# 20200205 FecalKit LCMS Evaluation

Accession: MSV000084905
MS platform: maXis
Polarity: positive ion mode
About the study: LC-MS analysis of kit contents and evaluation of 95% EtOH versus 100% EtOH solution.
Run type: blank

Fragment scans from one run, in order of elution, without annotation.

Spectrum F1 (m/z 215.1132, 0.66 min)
m/z | 76.9738 | 84.9323 | 125.9660 | 130.9783 | 139.9378 | 150.9092 | 156.9399 | 158.0573 | 167.0179 | 173.0879 | 176.9160 | 186.9466 | 187.9444 | 198.0842 | 206.9007 | 209.9834 | 215.1117
Abundance | 4 | 7 | 12 | 5 | 9 | 7 | 5 | 7 | 5 | 5 | 7 | 3 | 4 | 7 | 15 | 5 | 100

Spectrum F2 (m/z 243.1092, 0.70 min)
m/z | 90.9494 | 106.9199 | 113.9270 | 133.0793 | 150.9886 | 154.9766 | 172.0799 | 173.0867 | 174.0827 | 191.9552 | 198.0841 | 198.9648 | 215.1120 | 216.1142 | 217.0990 | 226.1042 | 231.9817 | 238.8608 | 240.8672 | 243.1104
Abundance | 8 | 5 | 5 | 9 | 5 | 7 | 10 | 6 | 4 | 3 | 7 | 6 | 16 | 7 | 7 | 8 | 7 | 4 | 6 | 100

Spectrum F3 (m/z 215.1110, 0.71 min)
m/z | 123.0532 | 125.9616 | 131.9060 | 133.8999 | 142.9346 | 151.9153 | 154.0301 | 154.9798 | 158.9487 | 172.9308 | 172.9618 | 173.0876 | 174.0928 | 183.9960 | 185.9162 | 186.0519 | 186.9408 | 197.0304 | 215.1106
Abundance | 4 | 4 | 4 | 4 | 4 | 4 | 6 | 4 | 3 | 5 | 4 | 21 | 3 | 6 | 3 | 7 | 4 | 2 | 100

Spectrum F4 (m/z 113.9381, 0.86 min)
m/z | 74.9736 | 90.9179 | 100.9161 | 113.9378
Abundance | 12 | 42 | 16 | 100

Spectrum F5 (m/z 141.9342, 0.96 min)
m/z | 82.9535 | 83.9847 | 97.9405 | 99.0155 | 113.9373 | 130.0070 | 131.9484
Abundance | 10 | 14 | 100 | 14 | 43 | 10 | 9

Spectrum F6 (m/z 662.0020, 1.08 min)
m/z | 121.0380 | 125.9648 | 145.9896 | 214.0651 | 216.9316 | 227.9114 | 332.9973 | 388.8686 | 394.9656 | 398.9152 | 412.8653 | 422.8318 | 426.3878 | 456.8785 | 477.9790 | 558.0251 | 562.0092 | 562.7725 | 567.4588 | 581.8280 | 622.0245 | 625.3152 | 636.7350 | 659.9844
Abundance | 9 | 15 | 8 | 8 | 15 | 13 | 12 | 8 | 10 | 9 | 10 | 7 | 8 | 10 | 7 | 10 | 12 | 8 | 8 | 9 | 29 | 18 | 9 | 100

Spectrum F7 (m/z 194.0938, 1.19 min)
m/z | 84.9269 | 90.9489 | 117.0651 | 125.9633 | 130.9786 | 131.9808 | 133.9394 | 134.9167 | 135.0221 | 136.0221 | 137.9369 | 148.9533 | 148.9859 | 152.9315 | 154.9204 | 158.0981 | 160.9777 | 164.9651 | 167.0003 | 167.9261 | 169.9744 | 170.9468 | 171.9915 | 175.0085 | 188.9070
Abundance | 12 | 24 | 17 | 14 | 17 | 17 | 14 | 13 | 100 | 41 | 14 | 13 | 17 | 19 | 14 | 20 | 15 | 12 | 13 | 17 | 16 | 13 | 16 | 12 | 14

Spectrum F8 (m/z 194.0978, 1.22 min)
m/z | 104.9341 | 107.9338 | 112.0133 | 112.9602 | 129.9514 | 130.9752 | 134.9163 | 135.0202 | 138.0191 | 147.0565 | 148.9685 | 152.9366 | 153.9335 | 158.9468 | 159.0581 | 164.9625 | 170.9547 | 176.9810 | 194.0996
Abundance | 6 | 6 | 7 | 6 | 4 | 6 | 5 | 8 | 11 | 4 | 5 | 11 | 5 | 5 | 7 | 10 | 7 | 11 | 100

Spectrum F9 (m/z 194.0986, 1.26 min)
m/z | 84.9308 | 100.9596 | 111.9829 | 125.9589 | 128.9600 | 130.9751 | 133.0600 | 134.9521 | 135.0229 | 136.0203 | 136.9045 | 148.9895 | 150.0825 | 153.0700 | 153.9572 | 154.9563 | 155.8775 | 156.9876 | 163.0181 | 164.9612 | 170.0274 | 170.9561 | 171.9397 | 172.9619 | 175.0103 | 176.9656 | 178.9691 | 194.0998
Abundance | 7 | 7 | 6 | 6 | 7 | 11 | 6 | 5 | 21 | 6 | 6 | 13 | 7 | 8 | 9 | 10 | 4 | 8 | 4 | 3 | 10 | 9 | 7 | 6 | 4 | 3 | 4 | 100

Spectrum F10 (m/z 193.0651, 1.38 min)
m/z | 80.9619 | 97.0739 | 98.9752 | 108.9598 | 112.9643 | 130.9749 | 133.0421 | 135.0183 | 136.9120 | 136.9316 | 144.9798 | 146.9508 | 146.9721 | 148.9627 | 150.9320 | 151.9478 | 164.9608 | 171.9371 | 174.0071 | 178.9081 | 179.9261 | 186.9066
Abundance | 20 | 24 | 15 | 17 | 32 | 19 | 13 | 100 | 17 | 24 | 23 | 19 | 14 | 42 | 22 | 19 | 20 | 24 | 17 | 20 | 21 | 24

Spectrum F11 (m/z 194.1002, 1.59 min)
m/z | 88.9241 | 128.9604 | 131.1462 | 135.0181 | 135.0576 | 136.9981 | 151.0867 | 152.9264 | 154.9246 | 164.0250 | 164.9702 | 166.9277 | 170.9529 | 171.9942 | 176.9590 | 177.0948 | 194.0997
Abundance | 9 | 6 | 9 | 17 | 8 | 10 | 7 | 8 | 6 | 12 | 8 | 6 | 15 | 16 | 6 | 8 | 100

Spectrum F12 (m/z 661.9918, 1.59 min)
m/z | 117.9923 | 226.9518 | 229.9042 | 265.9408 | 267.9264 | 309.9375 | 330.0341 | 331.9427 | 390.7790 | 410.8155 | 416.7687 | 455.8607 | 473.8041 | 476.0084 | 481.3384 | 482.9995 | 511.9309 | 516.8447 | 518.1138 | 536.7902 | 538.3555 | 540.8277 | 542.0547 | 556.8347 | 558.0006 | 577.3289 | 622.0246 | 659.9908
Abundance | 13 | 8 | 9 | 11 | 9 | 13 | 8 | 9 | 8 | 7 | 7 | 9 | 8 | 9 | 8 | 10 | 7 | 10 | 6 | 10 | 8 | 8 | 8 | 9 | 7 | 7 | 11 | 100

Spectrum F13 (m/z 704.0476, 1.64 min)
m/z | 83.0273 | 84.8813 | 86.0663 | 86.8790 | 186.9472 | 226.9340 | 264.1206 | 290.9765 | 310.9015 | 351.8724 | 548.7653 | 550.2626 | 562.0206 | 580.6553 | 590.8102 | 592.7649 | 602.0008 | 602.0346 | 617.2341 | 618.9517 | 626.8501 | 641.3862 | 642.9881 | 644.0106 | 645.0179 | 651.1734 | 656.8524 | 690.0130
Abundance | 5 | 6 | 5 | 7 | 8 | 9 | 10 | 5 | 7 | 5 | 5 | 9 | 5 | 8 | 6 | 7 | 8 | 12 | 8 | 5 | 5 | 6 | 8 | 100 | 16 | 7 | 6 | 6

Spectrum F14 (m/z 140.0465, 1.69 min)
m/z | 95.9411 | 96.0488 | 98.9502 | 101.9398 | 107.0261 | 121.0139 | 122.9170 | 140.0467
Abundance | 8 | 22 | 11 | 7 | 11 | 7 | 7 | 100

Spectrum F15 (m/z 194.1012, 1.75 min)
m/z | 97.9606 | 107.9318 | 109.9311 | 113.9170 | 123.0589 | 130.9790 | 131.9272 | 131.9774 | 134.9187 | 135.0207 | 135.9538 | 136.0207 | 155.9776 | 156.9459 | 170.9515 | 172.9549 | 194.0982
Abundance | 5 | 3 | 5 | 5 | 6 | 3 | 3 | 5 | 5 | 42 | 7 | 11 | 8 | 7 | 6 | 3 | 100

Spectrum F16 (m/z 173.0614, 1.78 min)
m/z | 84.9290 | 86.0672 | 102.9444 | 114.9422 | 121.9840 | 125.9604 | 130.9437 | 131.9078 | 131.9787 | 132.9100 | 136.0175 | 148.9487 | 149.9184 | 149.9940 | 152.0209 | 155.0461 | 155.9523 | 173.0582
Abundance | 20 | 8 | 8 | 6 | 7 | 6 | 7 | 28 | 100 | 7 | 6 | 6 | 19 | 46 | 8 | 11 | 8 | 41

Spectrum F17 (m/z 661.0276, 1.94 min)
m/z | 115.0083 | 253.1330 | 308.9984 | 373.9655 | 380.8596 | 384.7709 | 387.0580 | 392.7543 | 554.7397 | 559.5211 | 571.7939 | 575.9009 | 577.0406 | 589.7474 | 602.0269 | 604.3317 | 615.1381 | 620.3778 | 622.0193 | 640.9794 | 642.7958 | 650.6436
Abundance | 70 | 73 | 42 | 39 | 56 | 30 | 41 | 35 | 42 | 56 | 88 | 35 | 100 | 45 | 29 | 73 | 35 | 48 | 100 | 59 | 32 | 53

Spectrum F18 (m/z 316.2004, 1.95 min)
m/z | 102.0640 | 117.9691 | 131.0856 | 141.8639 | 147.9495 | 151.0764 | 158.9034 | 180.9337 | 189.0721 | 196.9352 | 198.0657 | 200.1479 | 211.0427 | 224.0823 | 232.9207 | 232.9467 | 243.0119 | 249.9394 | 259.8211 | 269.0342 | 272.7948 | 278.9366 | 283.9281 | 284.8696 | 298.9504 | 303.8177 | 308.9720 | 316.2036
Abundance | 32 | 10 | 11 | 14 | 11 | 10 | 10 | 11 | 13 | 8 | 13 | 18 | 17 | 8 | 12 | 11 | 13 | 10 | 12 | 11 | 11 | 10 | 12 | 9 | 14 | 13 | 10 | 100

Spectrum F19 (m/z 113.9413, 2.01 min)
m/z | 90.9210 | 100.9145 | 113.9374
Abundance | 13 | 6 | 100

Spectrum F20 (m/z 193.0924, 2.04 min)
m/z | 87.0162 | 92.8712 | 107.0193 | 108.9624 | 128.9321 | 130.9751 | 133.0402 | 134.9686 | 135.0189 | 147.0229 | 148.0593 | 149.9454 | 150.9492 | 151.9264 | 152.9291 | 162.0415 | 164.9274 | 170.0088 | 170.9604 | 178.0704 | 186.0341
Abundance | 13 | 20 | 25 | 22 | 27 | 24 | 14 | 31 | 100 | 24 | 27 | 31 | 14 | 20 | 29 | 20 | 14 | 28 | 50 | 11 | 22

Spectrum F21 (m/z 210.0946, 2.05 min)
m/z | 84.9301 | 99.9588 | 105.9656 | 123.9268 | 125.9610 | 137.0689 | 148.0549 | 149.8860 | 156.0424 | 159.9388 | 165.0606 | 166.0603 | 167.9507 | 168.9318 | 168.9537 | 184.9700 | 186.9453 | 186.9857 | 188.9558 | 193.0903 | 194.0929 | 194.8944 | 204.9575 | 210.0938
Abundance | 10 | 12 | 10 | 8 | 15 | 6 | 17 | 11 | 14 | 8 | 8 | 7 | 12 | 29 | 8 | 8 | 36 | 10 | 9 | 100 | 8 | 7 | 9 | 37

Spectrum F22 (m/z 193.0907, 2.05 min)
m/z | 84.9284 | 89.0281 | 128.9362 | 131.9799 | 132.8789 | 134.9336 | 134.9960 | 135.0214 | 139.0907 | 140.9580 | 148.0554 | 149.9913 | 152.9389 | 179.8975 | 193.0939
Abundance | 31 | 40 | 51 | 62 | 41 | 51 | 65 | 100 | 28 | 44 | 100 | 31 | 83 | 41 | 97

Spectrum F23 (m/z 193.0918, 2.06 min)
m/z | 84.9301 | 98.9750 | 113.0350 | 121.0771 | 126.9766 | 130.9255 | 133.9383 | 135.0195 | 146.9484 | 148.0549 | 149.0224 | 150.9150 | 151.9268 | 163.0045 | 164.0515 | 164.9564 | 165.0585 | 170.9493 | 175.0560
Abundance | 20 | 33 | 29 | 30 | 46 | 27 | 17 | 59 | 28 | 65 | 34 | 23 | 26 | 17 | 100 | 22 | 65 | 28 | 18

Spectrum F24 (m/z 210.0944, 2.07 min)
m/z | 95.0552 | 112.9614 | 121.0605 | 122.9234 | 124.9666 | 127.0189 | 134.9219 | 153.0303 | 158.9110 | 163.9662 | 164.0529 | 165.0548 | 166.9983 | 167.9397 | 168.9332 | 178.0717 | 186.9469 | 188.9408 | 192.0523 | 192.9239 | 193.0897 | 195.9856 | 198.1762
Abundance | 9 | 7 | 11 | 15 | 10 | 11 | 8 | 10 | 8 | 12 | 5 | 11 | 7 | 7 | 6 | 6 | 6 | 8 | 8 | 15 | 100 | 9 | 9

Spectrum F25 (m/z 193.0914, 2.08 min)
m/z | 99.9566 | 102.9430 | 108.9597 | 116.9032 | 130.9812 | 131.0441 | 131.9802 | 135.0229 | 136.9052 | 146.0050 | 147.9944 | 148.0520 | 148.0917 | 148.9900 | 149.9935 | 152.9769 | 161.0774 | 161.9398 | 162.0815 | 164.9611 | 165.0552 | 166.0606 | 174.9755 | 175.9737 | 178.0042 | 180.0468 | 188.9498 | 193.0913
Abundance | 10 | 10 | 10 | 12 | 18 | 12 | 13 | 37 | 14 | 11 | 16 | 23 | 15 | 12 | 17 | 14 | 10 | 15 | 17 | 26 | 11 | 15 | 12 | 21 | 16 | 16 | 13 | 100

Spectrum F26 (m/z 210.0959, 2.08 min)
m/z | 84.9191 | 97.9649 | 111.0180 | 121.0768 | 130.9839 | 138.0612 | 140.9324 | 148.9893 | 156.9526 | 158.9473 | 161.9551 | 164.0489 | 165.0617 | 168.9337 | 168.9535 | 174.0702 | 186.9479 | 191.0882 | 192.0810 | 193.0923 | 196.9469 | 210.0925
Abundance | 6 | 9 | 4 | 6 | 5 | 6 | 4 | 3 | 6 | 7 | 5 | 17 | 17 | 8 | 5 | 5 | 7 | 3 | 3 | 100 | 5 | 21

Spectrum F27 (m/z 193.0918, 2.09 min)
m/z | 88.9598 | 105.9357 | 108.9604 | 123.9367 | 133.9032 | 134.9489 | 135.0186 | 137.9383 | 148.0531 | 148.9633 | 148.9909 | 149.9878 | 150.9470 | 150.9839 | 152.9271 | 152.9453 | 156.9409 | 157.9591 | 162.0314 | 164.0491 | 164.0958 | 165.0622 | 165.0824 | 168.9534 | 176.9809 | 191.0930 | 193.0916
Abundance | 41 | 19 | 35 | 30 | 24 | 39 | 42 | 43 | 43 | 25 | 48 | 30 | 38 | 16 | 36 | 37 | 32 | 48 | 38 | 100 | 50 | 63 | 39 | 28 | 52 | 23 | 46

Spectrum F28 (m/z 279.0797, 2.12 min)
m/z | 92.0204 | 93.0446 | 108.0147 | 108.0322 | 109.0163 | 117.0100 | 124.0613 | 131.0687 | 140.9268 | 155.9895 | 176.8693 | 186.0127 | 186.9835 | 187.0191 | 195.8936 | 197.9715 | 198.9056 | 204.0213 | 213.9107 | 230.9159 | 232.9534 | 236.9268 | 239.0431 | 257.0292 | 259.1492 | 262.1386 | 274.9422 | 279.0786
Abundance | 8 | 11 | 8 | 6 | 10 | 10 | 74 | 6 | 7 | 14 | 10 | 7 | 8 | 14 | 22 | 11 | 12 | 9 | 24 | 7 | 7 | 6 | 6 | 6 | 12 | 8 | 7 | 100

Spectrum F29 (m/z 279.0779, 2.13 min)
m/z | 84.9318 | 90.9505 | 92.0214 | 93.0259 | 108.0159 | 110.0317 | 115.0478 | 123.0540 | 124.0622 | 125.0657 | 155.9903 | 156.9869 | 178.9400 | 186.0147 | 187.0088 | 190.9126 | 194.9160 | 196.0754 | 196.8392 | 204.0266 | 213.0965 | 214.1024 | 214.9714 | 226.8921 | 231.9478 | 233.9637 | 256.9620 | 279.0785
Abundance | 2 | 2 | 5 | 4 | 9 | 1 | 2 | 2 | 14 | 3 | 14 | 2 | 2 | 22 | 4 | 2 | 2 | 2 | 2 | 15 | 7 | 2 | 2 | 2 | 1 | 2 | 2 | 100

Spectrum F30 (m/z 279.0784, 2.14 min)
m/z | 92.0202 | 93.0252 | 108.0168 | 122.0455 | 123.0562 | 124.0618 | 125.0655 | 155.9892 | 156.9932 | 157.9885 | 174.0055 | 186.0152 | 187.0199 | 188.0103 | 204.0262 | 205.0283 | 213.0970 | 215.1086 | 279.0789
Abundance | 5 | 1 | 7 | 1 | 1 | 20 | 2 | 13 | 1 | 1 | 1 | 14 | 2 | 1 | 14 | 2 | 3 | 1 | 100

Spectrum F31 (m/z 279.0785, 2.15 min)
m/z | 92.0206 | 108.0171 | 122.0470 | 124.0615 | 125.0640 | 155.9899 | 156.9927 | 157.9869 | 186.0148 | 187.0149 | 188.0091 | 204.0259 | 205.0298 | 206.0233 | 213.0976 | 214.0977 | 279.0788
Abundance | 5 | 5 | 1 | 23 | 2 | 18 | 1 | 1 | 18 | 2 | 1 | 18 | 2 | 1 | 5 | 1 | 100

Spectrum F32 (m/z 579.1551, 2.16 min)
m/z | 75.9684 | 218.9032 | 225.8493 | 243.7992 | 272.9702 | 281.9037 | 284.9419 | 301.0608 | 302.0661 | 302.9019 | 303.0639 | 317.7999 | 318.8567 | 331.3107 | 350.1210 | 363.0009 | 435.4663 | 442.9904 | 444.7940 | 456.8101 | 483.9835 | 492.8043 | 495.9450 | 502.9350 | 503.8094 | 508.7812 | 532.9473 | 535.0591
Abundance | 2 | 2 | 4 | 3 | 3 | 3 | 3 | 100 | 17 | 3 | 15 | 4 | 4 | 4 | 4 | 3 | 3 | 4 | 3 | 4 | 3 | 4 | 3 | 3 | 3 | 4 | 3 | 3

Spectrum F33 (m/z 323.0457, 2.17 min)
m/z | 121.0752 | 128.8722 | 135.0206 | 157.0611 | 164.9233 | 176.8896 | 180.9357 | 214.9344 | 284.6847 | 286.0955 | 291.3468 | 298.8985 | 302.9384 | 304.0500 | 305.2047 | 321.1601 | 323.0440
Abundance | 5 | 5 | 8 | 10 | 8 | 6 | 3 | 5 | 5 | 4 | 6 | 7 | 6 | 8 | 4 | 4 | 100

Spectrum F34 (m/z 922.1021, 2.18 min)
m/z | 156.0502 | 279.0488 | 300.8045 | 301.0627 | 302.0587 | 302.3359 | 303.0477 | 304.0582 | 318.8348 | 323.0622 | 387.7921 | 514.7977 | 586.8948 | 622.0253 | 624.8970 | 644.0084 | 746.2536 | 762.4383 | 770.2653 | 775.8080 | 780.3700 | 814.7316 | 826.3933 | 830.5810 | 831.2885 | 868.3559 | 900.4387 | 905.9481
Abundance | 10 | 7 | 5 | 100 | 25 | 5 | 5 | 8 | 5 | 11 | 8 | 5 | 6 | 7 | 5 | 8 | 5 | 6 | 6 | 6 | 5 | 6 | 5 | 5 | 6 | 6 | 8 | 7

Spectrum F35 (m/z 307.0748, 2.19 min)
m/z | 108.0145 | 120.0209 | 123.0577 | 124.0614 | 134.9074 | 137.0366 | 148.0324 | 156.0118 | 169.9700 | 178.0725 | 183.9884 | 186.0156 | 188.0176 | 204.9049 | 206.8738 | 212.8623 | 213.0930 | 214.0809 | 217.9878 | 224.9774 | 226.9352 | 236.1184 | 266.0175 | 287.1548 | 300.9205 | 305.1242 | 305.2280 | 307.0739
Abundance | 7 | 8 | 5 | 15 | 9 | 6 | 13 | 6 | 7 | 5 | 5 | 26 | 8 | 5 | 4 | 5 | 5 | 4 | 8 | 7 | 9 | 6 | 10 | 6 | 5 | 8 | 5 | 100

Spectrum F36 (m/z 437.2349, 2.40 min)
m/z | 117.0638 | 139.1228 | 174.8967 | 193.0369 | 196.9521 | 229.0657 | 267.8220 | 292.9116 | 293.8066 | 310.9979 | 314.8846 | 317.8318 | 328.8755 | 336.8711 | 349.8955 | 365.9168 | 369.1295 | 370.4112 | 374.8821 | 377.0112 | 403.9016 | 404.4690 | 408.9555 | 415.1705 | 418.4812 | 421.9388 | 435.2173 | 437.2336
Abundance | 8 | 7 | 9 | 11 | 7 | 8 | 10 | 7 | 6 | 8 | 8 | 7 | 7 | 8 | 10 | 8 | 8 | 8 | 7 | 6 | 6 | 7 | 9 | 6 | 9 | 8 | 8 | 100

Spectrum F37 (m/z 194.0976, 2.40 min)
m/z | 97.0370 | 107.0225 | 130.9853 | 131.9037 | 133.9423 | 135.0198 | 137.1597 | 138.9737 | 143.0120 | 148.9281 | 148.9656 | 154.9753 | 156.9456 | 164.9640 | 165.9622 | 167.2011 | 194.0975
Abundance | 10 | 7 | 10 | 7 | 6 | 33 | 4 | 5 | 10 | 8 | 3 | 8 | 6 | 11 | 7 | 7 | 100

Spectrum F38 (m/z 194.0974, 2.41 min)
m/z | 84.9295 | 109.0733 | 113.9147 | 130.9751 | 135.0218 | 143.9759 | 148.9866 | 151.9298 | 164.9638 | 170.9635 | 177.0910 | 182.0311 | 194.0997
Abundance | 18 | 7 | 5 | 6 | 42 | 9 | 4 | 5 | 8 | 5 | 6 | 7 | 100

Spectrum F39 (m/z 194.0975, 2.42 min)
m/z | 76.8964 | 84.9289 | 99.9659 | 107.9357 | 125.9398 | 128.9249 | 130.9754 | 135.0206 | 138.9453 | 148.0249 | 149.0570 | 150.9865 | 151.0411 | 161.9759 | 164.8823 | 170.9760 | 172.0449 | 176.9935 | 177.0659 | 178.9706 | 178.9958 | 190.9517 | 194.0979
Abundance | 4 | 7 | 3 | 4 | 3 | 4 | 12 | 31 | 4 | 5 | 2 | 3 | 3 | 4 | 7 | 5 | 4 | 3 | 2 | 3 | 4 | 5 | 100

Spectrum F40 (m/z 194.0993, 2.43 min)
m/z | 84.9269 | 85.9330 | 89.0312 | 109.9339 | 113.0359 | 125.0303 | 130.9753 | 131.9789 | 135.0189 | 138.9899 | 149.0962 | 152.9130 | 152.9393 | 152.9534 | 156.9543 | 156.9926 | 157.9918 | 158.9777 | 159.0944 | 165.0781 | 169.9425 | 170.9415 | 174.8626 | 194.1006
Abundance | 7 | 7 | 11 | 6 | 9 | 5 | 5 | 7 | 17 | 7 | 5 | 4 | 6 | 6 | 7 | 6 | 6 | 6 | 5 | 8 | 6 | 6 | 5 | 100

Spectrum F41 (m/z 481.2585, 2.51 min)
m/z | 200.8963 | 224.9321 | 252.8437 | 254.8797 | 260.8996 | 295.0997 | 301.9101 | 312.9152 | 320.1454 | 332.3153 | 348.9606 | 363.8399 | 385.7372 | 387.1269 | 404.0422 | 406.8271 | 414.9002 | 416.0212 | 417.8814 | 426.3976 | 427.8373 | 430.8536 | 433.9593 | 436.9148 | 439.1441 | 464.9965 | 477.4014 | 481.2597
Abundance | 6 | 8 | 9 | 8 | 6 | 6 | 6 | 8 | 7 | 11 | 6 | 6 | 9 | 6 | 8 | 11 | 10 | 8 | 6 | 7 | 7 | 6 | 8 | 12 | 6 | 8 | 7 | 100

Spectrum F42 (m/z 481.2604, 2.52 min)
m/z | 136.9980 | 152.8706 | 170.9295 | 178.9787 | 236.9362 | 240.0524 | 289.8347 | 295.2003 | 296.8547 | 316.8500 | 318.9729 | 341.0236 | 342.8748 | 348.2336 | 362.8380 | 371.0294 | 372.8518 | 382.3729 | 389.0122 | 392.9708 | 393.8382 | 398.3811 | 401.0575 | 408.8368 | 442.0489 | 450.9720 | 452.9426 | 481.2550
Abundance | 9 | 9 | 9 | 10 | 9 | 10 | 9 | 8 | 9 | 7 | 8 | 7 | 10 | 11 | 9 | 8 | 10 | 7 | 10 | 11 | 10 | 13 | 12 | 10 | 9 | 8 | 8 | 100

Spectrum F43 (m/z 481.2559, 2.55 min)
m/z | 123.0550 | 140.0461 | 163.0973 | 183.0402 | 184.9273 | 271.8902 | 274.0712 | 284.8767 | 286.7883 | 322.8150 | 348.8895 | 360.9111 | 363.8920 | 364.3799 | 369.8177 | 369.8745 | 379.8930 | 386.8737 | 389.0414 | 394.3515 | 402.9449 | 403.8727 | 403.9980 | 406.0292 | 414.9767 | 436.8462 | 461.1296 | 481.2550
Abundance | 13 | 10 | 11 | 11 | 10 | 11 | 10 | 12 | 10 | 10 | 11 | 10 | 14 | 11 | 15 | 11 | 15 | 14 | 11 | 11 | 14 | 13 | 11 | 10 | 10 | 14 | 11 | 100

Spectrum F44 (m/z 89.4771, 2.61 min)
m/z | 77.9687 | 82.9670 | 86.9742
Abundance | 44 | 19 | 100

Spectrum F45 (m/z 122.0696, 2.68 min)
m/z | 81.9081 | 87.0492 | 90.0502 | 90.9191 | 99.9971 | 103.9800 | 105.0430 | 113.9368 | 122.0717
Abundance | 10 | 9 | 7 | 16 | 9 | 19 | 12 | 18 | 100

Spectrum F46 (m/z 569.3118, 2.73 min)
m/z | 84.9304 | 140.8965 | 158.9444 | 176.0409 | 215.9405 | 292.8674 | 308.7809 | 310.9161 | 323.2040 | 330.7923 | 352.8024 | 381.1203 | 411.8805 | 430.8578 | 447.8896 | 448.9900 | 449.9167 | 469.7747 | 470.9027 | 502.5661 | 509.0316 | 511.7151 | 520.8397 | 522.0184 | 523.1246 | 526.2734 | 537.2262 | 569.3153
Abundance | 9 | 8 | 7 | 6 | 7 | 7 | 17 | 9 | 9 | 6 | 9 | 5 | 5 | 6 | 6 | 10 | 7 | 6 | 8 | 6 | 11 | 11 | 5 | 6 | 5 | 6 | 5 | 100

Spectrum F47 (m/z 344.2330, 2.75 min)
m/z | 84.9971 | 114.8914 | 114.9805 | 115.0131 | 123.0935 | 130.0975 | 131.0996 | 137.0334 | 156.1184 | 160.9011 | 165.0735 | 192.9008 | 199.0832 | 211.1138 | 225.1263 | 230.0386 | 232.9312 | 236.9136 | 238.9563 | 243.1338 | 262.7070 | 278.8867 | 296.9283 | 304.9539 | 308.9233 | 313.1829 | 339.3402 | 344.2362
Abundance | 8 | 8 | 8 | 15 | 15 | 43 | 12 | 13 | 15 | 10 | 8 | 7 | 8 | 9 | 15 | 9 | 10 | 13 | 8 | 11 | 10 | 9 | 9 | 10 | 8 | 8 | 9 | 100

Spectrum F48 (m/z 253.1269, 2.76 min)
m/z | 115.0476 | 123.0923 | 125.9634 | 130.9738 | 132.9376 | 134.9380 | 136.9805 | 138.0320 | 146.0153 | 152.8682 | 160.9929 | 166.9563 | 184.9686 | 188.0779 | 194.9067 | 200.1023 | 200.8663 | 209.9180 | 210.9985 | 215.9592 | 223.9187 | 227.9399 | 229.9810 | 230.9108 | 235.9555 | 240.9153 | 242.8925 | 253.1271
Abundance | 8 | 7 | 6 | 16 | 10 | 11 | 10 | 8 | 8 | 6 | 9 | 6 | 9 | 10 | 8 | 9 | 7 | 11 | 11 | 7 | 8 | 10 | 8 | 19 | 11 | 6 | 8 | 100

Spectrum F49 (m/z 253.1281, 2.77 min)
m/z | 126.9461 | 139.0143 | 148.0181 | 152.9423 | 158.9752 | 174.8626 | 177.1018 | 179.0169 | 193.1043 | 202.9998 | 203.9501 | 210.8789 | 210.9308 | 211.0428 | 212.8561 | 223.0545 | 225.0262 | 229.9761 | 230.9223 | 231.9154 | 253.1290
Abundance | 9 | 5 | 8 | 8 | 6 | 9 | 6 | 5 | 6 | 7 | 9 | 6 | 11 | 12 | 7 | 10 | 7 | 8 | 6 | 7 | 100

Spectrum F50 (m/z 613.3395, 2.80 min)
m/z | 136.0536 | 142.9214 | 249.9748 | 294.9551 | 308.8924 | 339.2858 | 341.0301 | 358.7150 | 360.8848 | 370.9207 | 446.0710 | 448.8898 | 452.3103 | 452.9422 | 457.7455 | 474.0467 | 485.0222 | 501.9771 | 545.8708 | 547.9508 | 547.9736 | 553.7795 | 565.8749 | 574.8559 | 584.8260 | 585.8635 | 594.2950 | 613.3391
Abundance | 8 | 10 | 8 | 9 | 7 | 7 | 6 | 8 | 7 | 7 | 7 | 11 | 7 | 9 | 9 | 8 | 8 | 8 | 10 | 7 | 9 | 7 | 9 | 7 | 7 | 8 | 7 | 100

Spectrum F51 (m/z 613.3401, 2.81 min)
m/z | 222.9001 | 260.1153 | 272.8215 | 273.0575 | 302.3260 | 312.1176 | 313.8989 | 318.7563 | 324.8279 | 407.1419 | 410.7874 | 444.6847 | 456.0963 | 462.4117 | 468.9271 | 489.0084 | 518.9510 | 520.8541 | 521.0517 | 524.9467 | 534.8224 | 535.8907 | 544.8778 | 548.3161 | 555.9529 | 561.8940 | 562.8517 | 613.3361
Abundance | 10 | 10 | 8 | 8 | 13 | 10 | 11 | 7 | 7 | 9 | 7 | 11 | 16 | 10 | 8 | 7 | 8 | 9 | 9 | 11 | 11 | 13 | 8 | 8 | 7 | 11 | 12 | 100
